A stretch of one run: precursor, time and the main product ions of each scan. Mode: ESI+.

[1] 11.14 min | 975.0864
494.5651: 100%
226.9501: 59%
495.5665: 34%
362.9276: 30%
838.8390: 25%
702.8619: 24%
430.9111: 21%
438.5012: 16%
294.9406: 16%
522.6067: 14%

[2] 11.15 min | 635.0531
226.9496: 100%
362.9254: 77%
430.9123: 46%
158.9641: 28%
633.4655: 23%
498.9010: 20%
569.3223: 15%
632.6078: 14%
633.4251: 12%
431.9208: 12%

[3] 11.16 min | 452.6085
254.2786: 100%
228.2324: 69%
282.3233: 63%
258.2820: 60%
226.2514: 46%
255.2964: 41%
407.1727: 37%
436.4969: 34%
130.1286: 33%
227.2551: 33%

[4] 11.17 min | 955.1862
522.5988: 100%
523.6024: 28%
362.9257: 25%
158.9636: 21%
521.4327: 17%
524.5850: 17%
226.9500: 15%
522.4175: 14%
305.9265: 12%
357.1968: 11%

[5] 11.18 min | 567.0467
362.9279: 100%
226.9512: 61%
430.9099: 56%
158.9637: 28%
294.9369: 25%
520.5885: 17%
564.3481: 16%
565.4648: 15%
284.2938: 13%
565.3555: 13%

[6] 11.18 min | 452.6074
226.2544: 100%
254.2896: 72%
258.2759: 66%
256.2604: 56%
450.4958: 54%
436.4883: 51%
229.2418: 48%
312.3245: 46%
184.8821: 44%
450.2256: 44%

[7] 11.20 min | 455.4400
452.4853: 100%
453.4881: 77%
254.2838: 56%
226.2594: 32%
282.3165: 32%
452.5357: 27%
226.9562: 25%
436.4839: 25%
320.8586: 23%
453.2296: 22%

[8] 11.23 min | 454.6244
452.4817: 100%
228.2280: 25%
255.2848: 15%
254.2862: 13%
413.2529: 13%
215.2603: 12%
452.4182: 12%
258.2724: 12%
298.3105: 12%
329.1702: 11%

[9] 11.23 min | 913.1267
494.5631: 100%
495.5673: 46%
496.5735: 22%
480.5457: 20%
226.9505: 12%
265.9582: 10%
362.9231: 8%
437.9439: 7%
440.1743: 6%
909.5588: 6%

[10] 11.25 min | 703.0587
226.9500: 100%
158.9629: 61%
430.9120: 49%
362.9232: 31%
498.8975: 21%
431.9160: 20%
701.3910: 19%
311.2878: 14%
701.5536: 13%
566.8872: 13%

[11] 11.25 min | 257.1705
239.1499: 100%
255.1562: 71%
255.2039: 63%
190.9643: 56%
189.0800: 54%
255.1181: 54%

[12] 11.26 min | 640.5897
569.3092: 100%
637.4106: 78%
283.2624: 67%
226.9534: 64%
640.5905: 60%
570.3264: 51%
231.0921: 50%
573.3427: 49%
283.3048: 45%
300.9646: 44%

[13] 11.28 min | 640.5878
638.4091: 100%
283.2644: 96%
226.9493: 70%
569.3059: 61%
440.9574: 54%
637.3911: 51%
573.3757: 50%
401.9333: 49%
365.2697: 46%
629.3748: 46%

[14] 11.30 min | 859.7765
441.2949: 100%
226.9495: 91%
438.5014: 83%
494.5649: 63%
362.9312: 45%
653.8071: 36%
525.8186: 34%
536.2633: 33%
563.8492: 33%
648.5065: 32%

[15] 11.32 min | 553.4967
497.2791: 100%
551.3529: 68%
498.2792: 55%
550.6278: 46%
551.6325: 21%
441.2189: 16%
508.5426: 12%
492.5536: 11%
551.8283: 10%
226.9508: 9%

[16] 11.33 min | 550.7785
497.2799: 100%
481.2618: 21%
498.2786: 14%
363.1756: 14%
493.5520: 13%
492.5558: 12%
166.0958: 11%
311.9450: 10%
441.2149: 10%
282.2779: 10%

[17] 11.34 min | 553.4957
551.3535: 100%
498.2790: 47%
497.2801: 46%
550.6218: 29%
551.6282: 14%
499.2843: 13%
268.2963: 10%
508.5427: 9%
140.1088: 9%
218.0780: 8%

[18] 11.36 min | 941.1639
494.5630: 100%
226.9506: 47%
522.5980: 39%
495.5670: 18%
265.9667: 16%
430.9090: 14%
523.6058: 11%
362.9273: 9%
770.8495: 9%
673.8818: 8%

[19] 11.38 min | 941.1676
494.5671: 100%
495.5698: 56%
522.5974: 46%
226.9499: 33%
523.6019: 16%
508.5807: 13%
270.9739: 12%
362.9263: 12%
265.9602: 11%
634.8806: 11%

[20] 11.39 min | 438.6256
304.9797: 100%
282.3359: 92%
371.2447: 89%
371.1562: 86%
420.4630: 84%
233.0406: 83%
216.0345: 75%
226.9545: 73%
353.9615: 73%
195.1244: 72%

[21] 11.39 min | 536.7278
158.9680: 100%
265.9607: 94%
401.9379: 71%
492.5463: 67%
226.9521: 62%
533.4554: 57%
352.7966: 55%
469.3219: 55%
197.9780: 53%
254.2854: 49%

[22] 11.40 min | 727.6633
685.4362: 100%
686.4407: 93%
320.8591: 38%
226.9502: 36%
687.4439: 35%
425.1146: 30%
252.8728: 30%
294.0984: 30%
375.2116: 28%
391.2072: 28%

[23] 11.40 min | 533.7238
226.9494: 100%
284.2904: 50%
531.3532: 45%
265.9593: 44%
129.9852: 34%
470.0138: 26%
95.0870: 21%
469.3193: 21%
243.1314: 20%
455.3091: 20%

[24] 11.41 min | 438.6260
436.4445: 100%
187.2286: 93%
255.7528: 87%
242.2788: 85%
151.9717: 84%
258.1448: 84%
302.3159: 84%
435.0117: 84%
247.1242: 82%
299.0728: 82%

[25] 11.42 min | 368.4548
282.3151: 100%
326.3395: 97%
327.3401: 44%
308.3283: 37%
283.3139: 31%
309.3324: 18%
207.1060: 16%
366.2383: 16%
366.1279: 15%
312.3333: 15%

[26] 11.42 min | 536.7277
284.2905: 100%
265.9653: 97%
534.5870: 89%
469.3215: 84%
158.9603: 76%
285.2949: 72%
226.9509: 69%
129.9861: 62%
533.3404: 53%
495.2974: 52%

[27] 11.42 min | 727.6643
685.4376: 100%
524.8284: 60%
216.9149: 45%
375.2064: 35%
724.6279: 35%
320.8559: 34%
724.9919: 34%
455.4901: 33%
592.8600: 31%
108.0809: 30%

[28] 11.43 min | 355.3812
187.0544: 100%
316.9673: 64%
227.1546: 62%
272.9378: 59%
353.1837: 59%
231.0848: 58%
333.1227: 52%
158.9624: 50%
301.1788: 45%
312.3333: 44%

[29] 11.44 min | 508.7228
469.3255: 100%
506.5216: 66%
441.2974: 51%
256.2965: 37%
226.9478: 27%
505.5126: 25%
284.2922: 24%
270.3113: 22%
286.3120: 20%
488.5106: 20%

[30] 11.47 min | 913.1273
494.5644: 100%
495.5674: 28%
226.9490: 15%
496.5746: 12%
447.9059: 9%
420.7997: 9%
494.6601: 8%
227.9525: 7%
708.9322: 6%
362.9249: 6%

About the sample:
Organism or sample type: Cyanobacteria
Acquired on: maXis
Preparation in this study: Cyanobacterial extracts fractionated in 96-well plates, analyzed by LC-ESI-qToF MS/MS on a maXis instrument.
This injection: method: LC-ESI-qToF MS/MS, maXis
Data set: Cyanobacteria
Repository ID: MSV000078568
